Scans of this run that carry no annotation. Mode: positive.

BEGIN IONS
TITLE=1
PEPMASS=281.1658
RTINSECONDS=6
151.0262 100
150.0243 84
149.0213 54
281.1621 37
207.0886 19
206.0861 8
205.0832 4
122.0297 3
121.0266 3
123.0323 3
END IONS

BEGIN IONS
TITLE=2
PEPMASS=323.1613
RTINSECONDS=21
323.1602 100
239.0995 12
57.0730 11
262.9830 7
221.1053 5
104.9905 2
150.0573 2
220.1066 2
263.0857 2
222.1497 2
104.0540 1
146.0608 1
202.9962 1
263.1178 1
174.0515 1
222.1192 1
305.1827 1
133.0290 1
250.1527 1
241.0510 1
291.1270 1
263.1040 1
191.0396 1
191.0708 1
167.0748 1
59.0654 1
164.0456 1
163.0781 1
85.0645 1
306.1599 1
END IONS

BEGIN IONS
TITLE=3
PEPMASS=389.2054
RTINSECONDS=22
372.2309 100
88.1125 15
133.0856 12
89.0613 9
134.0894 7
177.1125 6
178.1136 5
307.0652 5
222.1387 4
90.0624 4
246.9511 3
307.1479 3
307.0894 3
311.1360 3
END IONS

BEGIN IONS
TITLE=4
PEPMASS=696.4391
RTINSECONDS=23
696.4342 100
532.9656 17
679.4082 12
284.9754 9
448.9799 7
546.9548 6
286.9716 5
581.5423 5
531.9872 5
300.9451 4
268.9996 4
450.9377 4
636.9345 4
530.9841 3
464.9475 3
516.9634 3
450.9875 3
433.0049 3
614.9588 2
308.9357 2
218.9404 2
285.9772 2
133.0849 2
450.9682 2
366.9735 2
666.9210 2
434.9491 2
434.9656 2
615.0065 2
368.9394 1
202.9644 1
204.9705 1
270.9586 1
636.8592 1
177.1135 1
END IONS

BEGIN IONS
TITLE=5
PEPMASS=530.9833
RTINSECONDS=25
530.9825 100
284.9703 70
448.9791 47
253.0956 24
202.9681 22
268.9962 14
253.1419 14
366.9758 13
367.1756 10
351.1027 10
301.1402 9
317.1122 9
186.9931 8
367.0675 7
449.2569 7
401.1664 6
433.0218 6
120.9651 6
471.1180 6
253.1850 6
367.1212 5
341.1398 5
253.1992 5
218.9478 4
449.1476 3
449.1979 3
269.0704 3
513.2437 3
499.2015 3
311.1377 3
299.1093 3
427.1880 3
295.1703 3
295.2318 3
285.1193 3
366.9084 3
END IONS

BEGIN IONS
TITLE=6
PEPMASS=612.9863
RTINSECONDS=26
335.1286 100
448.9842 18
335.2274 15
335.1975 12
530.9877 10
409.1595 10
301.1394 9
425.1280 8
284.9812 7
202.9618 7
448.8954 7
301.1545 6
376.9356 6
339.1404 6
550.8596 6
553.1485 5
531.0996 5
284.9638 4
317.1226 4
366.9773 4
553.0847 4
253.1440 4
552.9286 3
553.1942 3
525.2755 3
471.2112 3
END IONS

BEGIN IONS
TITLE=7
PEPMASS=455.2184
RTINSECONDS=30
455.2174 100
69.0468 31
387.1849 8
105.0710 2
121.0657 2
267.1178 1
325.1786 1
END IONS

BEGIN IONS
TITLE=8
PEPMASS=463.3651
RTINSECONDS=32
463.3641 100
88.1125 62
376.2599 13
END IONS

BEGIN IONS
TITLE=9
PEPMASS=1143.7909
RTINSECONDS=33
393.2861 100
768.5388 87
376.2591 53
751.5131 35
1143.7958 29
END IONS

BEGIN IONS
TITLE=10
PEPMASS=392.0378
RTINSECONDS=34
375.2465 100
376.2602 77
149.0231 47
374.2426 26
150.0253 22
357.1949 19
357.2821 11
308.1909 11
293.2157 11
308.2085 10
343.2443 10
343.2218 9
113.0573 7
165.1013 7
205.0849 7
357.2322 6
375.1973 6
357.2562 6
309.1856 5
309.2026 5
292.1943 5
289.2079 5
279.1556 4
272.1306 4
102.1288 4
215.1718 4
167.0286 4
333.1762 4
332.2141 4
311.2199 4
111.0393 4
293.1903 3
127.0754 3
283.2324 3
153.0906 3
143.0791 3
END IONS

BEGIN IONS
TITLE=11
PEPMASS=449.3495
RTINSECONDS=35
449.3484 100
74.0980 15
376.2601 13
END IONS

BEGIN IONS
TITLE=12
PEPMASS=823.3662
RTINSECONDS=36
437.1931 100
823.3644 36
409.1627 31
END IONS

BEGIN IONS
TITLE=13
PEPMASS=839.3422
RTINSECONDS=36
464.3676 100
463.3638 85
453.1673 65
425.1365 20
839.3382 15
88.1126 3
END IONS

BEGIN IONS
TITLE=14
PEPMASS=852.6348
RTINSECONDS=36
477.3800 100
438.1964 16
437.1947 15
852.6321 14
END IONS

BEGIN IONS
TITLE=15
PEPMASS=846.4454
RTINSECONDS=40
415.2115 100
432.2386 59
846.4414 43
119.0853 9
281.1380 5
END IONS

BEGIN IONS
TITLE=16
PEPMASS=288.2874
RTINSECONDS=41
288.2902 100
253.2158 62
271.2249 19
235.2059 7
271.1909 7
239.1631 6
221.1521 6
217.1958 6
253.1819 5
95.0866 3
193.1587 3
207.2105 3
175.1478 3
120.1028 3
149.0602 3
244.2646 2
97.1026 2
161.1305 2
81.0700 2
225.2209 2
151.1469 2
END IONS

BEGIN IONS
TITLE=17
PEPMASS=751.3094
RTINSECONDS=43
376.2607 100
437.1944 59
751.3121 11
337.1053 7
END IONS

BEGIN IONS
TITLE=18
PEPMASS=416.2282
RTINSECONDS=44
119.0855 100
120.0889 64
135.0805 14
136.0838 9
282.1426 7
102.1274 4
398.2017 4
107.0865 4
399.2467 4
296.1227 4
END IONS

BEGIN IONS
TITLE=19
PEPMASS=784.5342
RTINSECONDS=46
376.2590 100
393.2865 70
784.5283 41
392.2547 32
767.5049 18
409.2857 4
END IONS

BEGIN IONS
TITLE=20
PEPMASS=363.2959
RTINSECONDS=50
363.3008 100
290.2103 27
123.1170 5
251.0471 3
224.1642 3
303.2309 2
346.2294 2
164.0774 2
198.9618 1
242.9795 1
328.2542 1
165.0813 1
163.0773 1
262.2151 1
346.2624 1
81.0712 1
328.2224 1
59.0649 1
314.2068 1
END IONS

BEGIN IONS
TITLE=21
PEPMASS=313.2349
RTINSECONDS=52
149.0227 100
91.0546 75
205.0872 31
313.2340 12
239.0750 7
281.2127 6
295.2252 5
253.1723 4
121.0300 4
65.0407 3
END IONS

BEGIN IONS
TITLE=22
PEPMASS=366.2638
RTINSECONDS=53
88.1132 100
366.2660 29
279.0930 3
END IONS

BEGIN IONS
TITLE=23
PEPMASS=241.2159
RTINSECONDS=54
98.9760 100
140.0029 59
180.9768 25
158.9945 18
200.0582 17
241.2188 14
181.0269 14
159.0321 10
200.0208 8
223.1742 6
199.1382 5
54.9881 4
END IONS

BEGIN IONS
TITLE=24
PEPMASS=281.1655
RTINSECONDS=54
151.0272 100
150.0266 78
149.0235 52
281.1661 37
207.0902 18
206.0876 5
123.0330 5
160.9992 4
151.1480 4
122.0329 4
147.1197 4
263.2333 4
245.2253 3
205.0859 3
END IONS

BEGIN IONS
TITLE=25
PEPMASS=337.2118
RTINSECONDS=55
337.2166 100
59.0628 84
319.2574 3
254.1561 3
319.1950 3
253.1410 3
216.9542 3
END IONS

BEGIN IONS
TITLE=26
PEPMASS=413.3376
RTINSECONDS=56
115.0757 100
395.3022 19
377.2727 13
319.3049 11
377.2896 10
59.0618 10
89.1185 9
309.2080 8
301.1422 7
88.1143 7
299.1621 6
279.1275 6
229.1570 5
101.1096 5
340.2219 5
313.1400 5
300.1859 5
100.1120 4
239.1529 4
71.0676 4
169.0906 4
101.0668 3
229.1506 3
227.1423 3
END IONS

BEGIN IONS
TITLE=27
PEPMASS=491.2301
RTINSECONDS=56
491.2318 100
59.0616 18
213.1101 11
283.0936 11
473.3703 8
431.2028 7
88.1147 6
283.1084 4
376.2712 4
211.0932 4
435.2451 4
392.2949 3
379.1698 3
135.0764 3
74.0991 2
447.1881 2
432.2189 2
288.1924 1
184.0699 1
146.9844 1
120.0875 1
89.0598 1
END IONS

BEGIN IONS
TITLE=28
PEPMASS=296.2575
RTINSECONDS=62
149.0229 100
296.2560 91
279.1589 22
205.0853 19
121.0284 3
END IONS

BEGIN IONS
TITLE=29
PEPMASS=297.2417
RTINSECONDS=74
149.0229 100
150.0264 95
280.1631 35
206.0890 22
297.2449 18
205.0864 9
265.2177 5
279.2284 5
121.0282 4
END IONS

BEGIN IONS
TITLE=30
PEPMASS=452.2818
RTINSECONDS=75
452.2816 100
311.2567 48
239.1492 15
435.3645 8
133.0845 4
434.2631 4
434.3789 4
417.3392 3
351.1223 3
392.1013 3
435.3121 3
435.3321 3
417.2617 2
195.1206 2
434.2915 2
399.3236 2
88.1144 1
END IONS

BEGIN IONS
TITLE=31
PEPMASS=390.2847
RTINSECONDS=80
355.2861 100
373.2546 33
341.2704 29
341.2269 20
291.2291 20
143.0692 18
281.2470 16
309.2092 16
341.2462 13
309.2465 12
373.3036 12
263.2383 11
111.0478 11
323.2639 10
373.2822 9
249.1805 9
213.1897 8
355.2355 7
175.1528 6
149.1360 6
229.1505 5
358.3055 5
355.3153 5
88.1074 5
339.1821 4
139.1085 4
133.1002 4
59.0612 4
69.0704 4
269.2512 4
115.0766 4
163.1477 4
253.2093 4
81.0686 4
245.2267 4
97.1034 4
END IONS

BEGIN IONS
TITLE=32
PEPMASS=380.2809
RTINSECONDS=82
102.1279 100
380.2785 36
251.0459 13
195.1196 12
363.3033 7
362.2908 7
251.0894 5
363.3186 4
320.2418 4
60.0835 4
363.1752 4
363.2002 4
END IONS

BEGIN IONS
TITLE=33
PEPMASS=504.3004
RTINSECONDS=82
504.3027 100
363.2861 81
486.2955 10
362.2719 8
361.2756 8
469.3445 7
285.2251 3
END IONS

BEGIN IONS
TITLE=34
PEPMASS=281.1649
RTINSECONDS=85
151.0279 100
150.0265 81
149.0228 58
281.1669 34
207.0918 19
206.0901 7
123.0303 5
121.0278 4
END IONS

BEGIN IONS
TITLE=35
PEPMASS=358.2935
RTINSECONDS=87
309.2087 100
341.0961 98
256.9655 45
341.2688 41
281.2147 37
291.2345 30
309.2410 20
253.1428 17
221.1172 15
193.1232 13
323.2967 13
323.2551 11
277.1818 9
281.2482 8
115.0381 8
225.1382 8
175.1120 6
133.1026 6
269.2376 6
358.2919 6
323.2050 6
179.1084 6
197.0795 5
149.0240 5
214.9639 5
305.2950 5
165.0545 4
229.0437 4
305.2452 4
221.1813 4
152.0623 4
340.3725 3
313.1454 3
305.2157 3
165.0639 3
163.1541 3
END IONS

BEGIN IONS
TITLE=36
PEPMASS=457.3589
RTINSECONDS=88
296.2977 100
457.3621 60
399.3495 52
59.0641 19
399.3712 14
440.2565 11
439.3448 11
296.1895 11
440.2831 10
316.2901 8
88.1127 7
416.3497 6
408.3399 6
398.3228 6
158.0786 5
397.2263 5
397.3051 5
180.9762 4
423.2475 3
178.0912 3
397.1265 3
165.0838 3
165.0562 3
END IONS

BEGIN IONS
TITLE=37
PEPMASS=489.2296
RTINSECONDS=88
489.2318 100
392.3526 52
105.0709 24
59.0627 23
429.2415 15
369.1826 15
409.3827 13
369.1591 9
119.0480 7
471.3401 6
454.3246 6
275.1286 5
429.2314 5
233.1149 5
383.1448 4
341.1124 4
169.0796 4
429.1391 3
121.1059 2
211.0553 2
211.0943 2
57.0710 2
END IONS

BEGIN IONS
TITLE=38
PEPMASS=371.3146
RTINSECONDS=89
371.3112 100
59.0624 87
282.2897 17
228.1284 17
227.1305 15
353.2970 15
251.1850 13
336.3002 9
123.1164 8
81.0710 8
327.3458 8
129.0525 8
354.3253 6
311.2290 6
354.3015 5
165.0867 5
268.2611 4
88.1133 4
354.2409 4
334.7783 4
311.2377 3
121.0669 3
84.0868 3
END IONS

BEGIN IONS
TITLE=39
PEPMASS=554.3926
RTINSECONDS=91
496.3413 100
554.3925 16
184.0732 15
478.3307 7
END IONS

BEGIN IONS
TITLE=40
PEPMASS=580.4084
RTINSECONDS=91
522.3567 100
184.0733 36
580.4040 21
301.1414 4
302.1442 4
504.3446 3
END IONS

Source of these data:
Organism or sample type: Mus musculus
This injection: method: QTOF positive mode; treatment: palmitate + oleate; material: macrophages; genotype: RAGE knockout
Title: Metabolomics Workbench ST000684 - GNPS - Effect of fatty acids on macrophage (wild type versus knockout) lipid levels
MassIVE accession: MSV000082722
